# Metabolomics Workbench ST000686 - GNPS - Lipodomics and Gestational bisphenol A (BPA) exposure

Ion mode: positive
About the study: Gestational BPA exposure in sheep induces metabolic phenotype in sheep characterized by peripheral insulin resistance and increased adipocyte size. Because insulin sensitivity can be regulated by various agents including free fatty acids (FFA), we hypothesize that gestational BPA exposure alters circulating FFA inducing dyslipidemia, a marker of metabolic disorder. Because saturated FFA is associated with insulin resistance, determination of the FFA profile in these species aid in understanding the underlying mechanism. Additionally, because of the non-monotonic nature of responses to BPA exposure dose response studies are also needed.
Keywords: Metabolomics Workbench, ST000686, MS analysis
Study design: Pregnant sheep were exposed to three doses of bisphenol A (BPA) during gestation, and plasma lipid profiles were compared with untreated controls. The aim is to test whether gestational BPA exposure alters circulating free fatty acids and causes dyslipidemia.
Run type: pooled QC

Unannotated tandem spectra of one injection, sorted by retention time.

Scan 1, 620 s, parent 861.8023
561.4875 38
562.4913 78
563.5027 56
564.5079 100
574.4910 19
575.5045 26
576.5073 51
587.5038 29
588.5083 62
590.5233 16
601.5211 28
602.5220 63
604.5383 41
844.7491 25

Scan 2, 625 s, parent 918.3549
601.5201 2
611.8848 2
612.8881 18
613.8940 100
614.8990 20
918.3560 67

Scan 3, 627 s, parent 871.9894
527.4824 19
545.4926 18
573.4855 31
574.4986 16
575.5027 100
577.5226 33
589.5170 59
591.5397 19
599.5021 65
601.5178 87
603.5329 20
853.7710 29
855.7491 27
857.7626 37

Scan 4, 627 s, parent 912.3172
264.2679 7
591.5352 47
607.8558 21
608.8607 29
609.8667 27
610.8734 18
611.8799 13
612.8866 7
613.5196 15
614.6240 7
625.5201 14
894.8654 38
895.7766 15
912.3178 100

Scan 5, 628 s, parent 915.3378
609.8671 4
610.8741 42
611.8804 46
612.8868 28
613.8927 10
614.8972 1
897.8835 1
915.3375 100

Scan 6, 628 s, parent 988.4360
88.1124 17
285.2270 1
577.5195 2
689.6091 1
717.6705 1
903.8437 1
905.7630 4
906.7634 45
911.4823 1
928.7588 2
930.7617 11
944.7906 4
988.4321 100

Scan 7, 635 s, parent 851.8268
239.2372 2
549.4890 4
550.4930 9
551.5048 47
552.5079 71
577.5203 66
578.5236 100
579.5325 3
580.5386 4
606.5556 5
834.7655 3

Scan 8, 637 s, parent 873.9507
573.4835 10
575.5062 80
576.5100 48
577.5224 100
578.5238 14
591.5351 23
599.5031 17
600.5095 50
601.5229 63
603.5375 39
616.6296 13
617.6388 16
856.7514 28
859.7721 25

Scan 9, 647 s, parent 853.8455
551.5048 34
552.5084 60
579.5360 52
580.5397 100
608.5717 3

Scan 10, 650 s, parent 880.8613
551.5026 12
577.5193 22
578.5231 74
579.5282 100
580.5385 69
581.5417 75
605.5507 19
606.5546 73
607.5591 99
863.7972 3
877.9831 2

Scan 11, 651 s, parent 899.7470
264.2683 1
577.5148 1
578.5257 1
599.5053 2
600.5084 1
601.5181 1
602.5250 2
615.6285 1
617.5428 1
627.5334 1
882.7704 1
883.7767 14
896.8698 1
899.7547 100

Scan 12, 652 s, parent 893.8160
577.5181 7
578.5222 15
579.5321 5
580.5380 6
591.5349 45
592.5383 95
593.5505 41
594.5538 100
605.5506 30
606.5549 87
609.5440 4
619.5678 12
620.5703 27
876.8135 4

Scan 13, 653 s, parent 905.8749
575.5044 2
576.5069 4
577.5203 3
578.5240 5
603.5357 43
604.5396 81
605.5511 56
606.5544 100
607.5665 9
608.5695 18
631.5665 4
632.5706 10
888.8121 5
902.9189 2

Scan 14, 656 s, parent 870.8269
253.2522 1
327.2880 1
573.4899 1
575.5042 1
576.5027 1
579.5353 19
580.5378 6
581.5404 19
582.5451 25
583.5475 16
601.5153 2
614.4837 1
853.7296 1
870.8298 100

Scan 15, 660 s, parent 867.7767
579.5364 50
580.5401 100

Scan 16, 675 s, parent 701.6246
184.0719 1
291.2863 1
333.2034 17
333.2766 3
369.3494 1
563.4438 2
581.5403 1
660.6329 5
699.3785 1
701.6204 100

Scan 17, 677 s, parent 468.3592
149.0962 1
159.0408 2
165.0896 2
188.0429 6
189.0506 2
191.1042 1
202.0590 17
244.1079 2
257.1146 2
317.2914 1
327.1907 1
425.3381 17
453.3367 2
468.3573 100

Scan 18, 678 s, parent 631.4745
195.0988 3
245.1127 1
263.1242 9
563.4424 15
613.4453 1
629.4521 1
631.4707 100

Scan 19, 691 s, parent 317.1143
149.0226 8
239.1234 3
256.9645 33
257.2431 3
282.2552 14
299.1640 4
317.1137 100

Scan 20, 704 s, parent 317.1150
80.9488 3
88.1109 10
135.1208 3
142.0770 3
166.9780 3
183.0067 5
196.9440 3
232.9848 3
256.9627 32
257.2443 3
258.2549 4
274.9727 9
299.1613 9
317.1155 100

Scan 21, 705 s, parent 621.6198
71.0850 1
85.1023 1
453.1198 2
484.8935 1
509.1852 2
527.8896 2
527.9006 1
527.9103 2
543.9269 1
556.2736 1
579.8590 1
619.6111 1
619.6456 2
621.6181 100

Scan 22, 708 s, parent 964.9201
551.5043 6
579.5358 17
607.5674 7
635.5988 3
663.6299 27
677.6456 1
691.6617 30
719.6939 1
964.9308 100

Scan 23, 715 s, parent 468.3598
159.0417 3
188.0429 5
189.0518 5
190.0597 1
202.0594 19
244.1056 2
257.1139 3
327.1932 1
397.2736 1
425.3394 18
440.3610 1
451.3622 1
453.3403 2
468.3567 100

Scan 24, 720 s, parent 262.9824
82.9976 5
101.0075 13
101.9500 15
104.9920 69
132.1376 21
142.9765 10
143.0193 5
143.0538 28
161.0649 9
162.0063 6
180.0167 4
180.9773 12
203.1108 13
262.9810 100
